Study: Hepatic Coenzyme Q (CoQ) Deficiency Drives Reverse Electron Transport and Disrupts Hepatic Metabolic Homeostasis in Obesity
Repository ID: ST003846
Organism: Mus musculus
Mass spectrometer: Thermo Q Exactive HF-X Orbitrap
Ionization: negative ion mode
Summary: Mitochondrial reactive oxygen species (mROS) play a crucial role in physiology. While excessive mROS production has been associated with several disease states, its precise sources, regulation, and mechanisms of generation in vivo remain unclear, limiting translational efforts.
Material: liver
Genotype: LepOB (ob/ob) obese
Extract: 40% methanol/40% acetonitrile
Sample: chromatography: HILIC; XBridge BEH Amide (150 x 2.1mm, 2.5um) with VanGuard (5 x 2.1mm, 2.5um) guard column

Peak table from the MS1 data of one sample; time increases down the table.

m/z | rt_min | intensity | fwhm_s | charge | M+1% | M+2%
230.766 | 5.60 | 1.9e5 | 28 | - | - | -
127.001 | 5.60 | 9.2e4 | 31 | - | - | -
236.759 | 5.60 | 7.1e4 | 24 | - | - | -
141.048 | 5.60 | 7.1e4 | 18 | - | - | -
387.026 | 5.60 | 5.8e4 | 40 | - | - | -
281.249 | 5.60 | 5.1e4 | 41 | - | - | -
114.902 | 5.60 | 4.7e4 | 16 | - | - | -
88.040 | 5.60 | 4.0e4 | 9 | - | - | -
132.896 | 5.60 | 3.4e4 | 26 | - | - | -
177.041 | 5.60 | 3.2e4 | 17 | - | - | -
131.046 | 5.60 | 3.2e4 | 7 | - | - | -
182.922 | 5.60 | 3.1e4 | 10 | - | - | -
203.834 | 5.60 | 2.9e4 | 14 | - | - | -
180.942 | 5.60 | 2.7e4 | 4 | - | - | -
261.979 | 5.60 | 2.5e4 | 20 | - | - | -
135.929 | 5.60 | 1.8e4 | 25 | - | - | -
137.987 | 5.60 | 1.5e4 | 20 | - | - | -
163.908 | 5.60 | 1.5e4 | 24 | - | - | -
340.994 | 5.63 | 2.9e4 | 32 | - | - | -
173.009 | 5.63 | 2.3e4 | 12 | - | - | -
294.119 | 5.63 | 2.2e4 | 7 | - | - | -
421.002 | 5.65 | 6.4e4 | 14 | - | - | -
345.016 | 5.65 | 5.4e4 | 37 | - | - | -
165.019 | 5.65 | 4.7e4 | 41 | - | - | -
203.023 | 5.65 | 3.8e4 | 50 | - | - | -
279.233 | 5.65 | 3.6e4 | 93 | - | - | -
422.997 | 5.65 | 3.5e4 | 24 | - | - | -
368.977 | 5.65 | 2.9e4 | 12 | - | - | -
216.945 | 5.65 | 2.6e4 | 25 | - | - | -
175.996 | 5.65 | 2.6e4 | 15 | - | - | -
498.984 | 5.65 | 2.3e4 | 12 | - | - | -
278.981 | 5.65 | 1.8e4 | 8 | - | - | -
272.045 | 5.65 | 1.8e4 | 6 | - | - | -
115.004 | 5.65 | 1.8e4 | 41 | - | - | -
133.014 | 5.65 | 1.6e4 | 8 | - | - | -
176.949 | 5.67 | 1.9e5 | 15 | - | - | -
127.897 | 5.67 | 1.4e5 | 16 | - | - | -
328.984 | 5.67 | 6.5e4 | 16 | - | - | -
78.966 | 5.67 | 6.4e4 | 17 | - | - | -
463.012 | 5.67 | 5.9e4 | 38 | - | - | -
196.059 | 5.67 | 5.8e4 | 7 | - | - | -
99.972 | 5.67 | 5.3e4 | 15 | - | - | -
114.936 | 5.67 | 4.9e4 | 5 | - | - | -
236.916 | 5.67 | 4.8e4 | 15 | - | - | -
232.925 | 5.67 | 4.8e4 | 13 | - | - | -
196.902 | 5.67 | 4.6e4 | 12 | - | - | -
226.997 | 5.67 | 3.2e4 | 7 | - | - | -
234.921 | 5.67 | 2.5e4 | 12 | - | - | -
155.947 | 5.67 | 2.1e4 | 12 | - | - | -
154.948 | 5.69 | 1.8e5 | 15 | - | - | -
228.081 | 5.69 | 1.5e5 | 7 | - | - | -
76.970 | 5.69 | 1.2e5 | 12 | - | - | -
174.954 | 5.69 | 1.1e5 | 15 | - | - | -
173.958 | 5.69 | 8.1e4 | 15 | 1 | 13 | 14
196.994 | 5.69 | 7.7e4 | 15 | - | - | -
83.025 | 5.69 | 6.9e4 | 68 | - | - | -
158.939 | 5.69 | 6.0e4 | 43 | - | - | -
232.979 | 5.69 | 5.6e4 | 15 | - | - | -
286.974 | 5.69 | 5.3e4 | 12 | - | - | -
126.905 | 5.69 | 3.9e4 | 6 | - | - | -
208.935 | 5.69 | 3.7e4 | 12 | - | - | -
114.934 | 5.69 | 3.6e4 | 18 | - | - | -
95.980 | 5.69 | 3.4e4 | 15 | - | - | -
310.085 | 5.69 | 2.9e4 | 4 | - | - | -
414.985 | 5.69 | 2.9e4 | 12 | - | - | -
190.990 | 5.69 | 2.6e4 | 4 | - | - | -
127.014 | 5.69 | 2.5e4 | 6 | - | - | -
486.642 | 5.69 | 2.0e4 | 4 | 3 | 130 | -
96.970 | 5.69 | 1.8e4 | 12 | - | - | -
274.879 | 5.69 | 1.5e4 | 9 | - | - | -
462.990 | 5.69 | 1.5e4 | 9 | - | - | -
134.895 | 5.72 | 2.9e4 | 28 | - | - | -
146.966 | 5.72 | 2.8e4 | 9 | - | - | -
272.993 | 5.72 | 2.3e4 | 6 | - | - | -
177.949 | 5.74 | 2.2e4 | 11 | - | - | -
148.907 | 5.74 | 1.6e4 | 13 | - | - | -
214.833 | 5.76 | 1.8e4 | 14 | - | - | -
204.971 | 5.78 | 9.0e4 | 15 | - | - | -
270.942 | 5.78 | 4.5e4 | 12 | - | - | -
362.960 | 5.78 | 3.5e4 | 12 | - | - | -
272.883 | 5.78 | 2.7e4 | 12 | - | - | -
444.963 | 5.78 | 2.6e4 | 12 | - | - | -
188.940 | 5.78 | 2.4e4 | 11 | - | - | -
156.943 | 5.78 | 2.0e4 | 19 | - | - | -
228.932 | 5.78 | 1.7e4 | 12 | - | - | -
247.843 | 5.80 | 1.8e5 | 5 | - | - | -
155.874 | 5.80 | 1.8e5 | 6 | - | - | -
245.845 | 5.80 | 1.7e5 | 5 | - | - | -
246.981 | 5.80 | 1.3e5 | 16 | - | - | -
338.999 | 5.80 | 1.3e5 | 15 | 1 | 7 | -
101.061 | 5.80 | 1.2e5 | 25 | - | - | -
181.010 | 5.80 | 1.2e5 | 15 | - | - | -
178.945 | 5.80 | 1.1e5 | 8 | - | - | -
249.841 | 5.80 | 7.3e4 | 5 | - | - | -
116.973 | 5.80 | 7.2e4 | 12 | - | - | -
271.888 | 5.80 | 7.1e4 | 7 | - | - | -
269.890 | 5.80 | 6.6e4 | 5 | - | - | -
322.967 | 5.80 | 6.2e4 | 14 | - | - | -
195.906 | 5.80 | 5.3e4 | 12 | - | - | -
236.953 | 5.80 | 5.2e4 | 12 | - | - | -
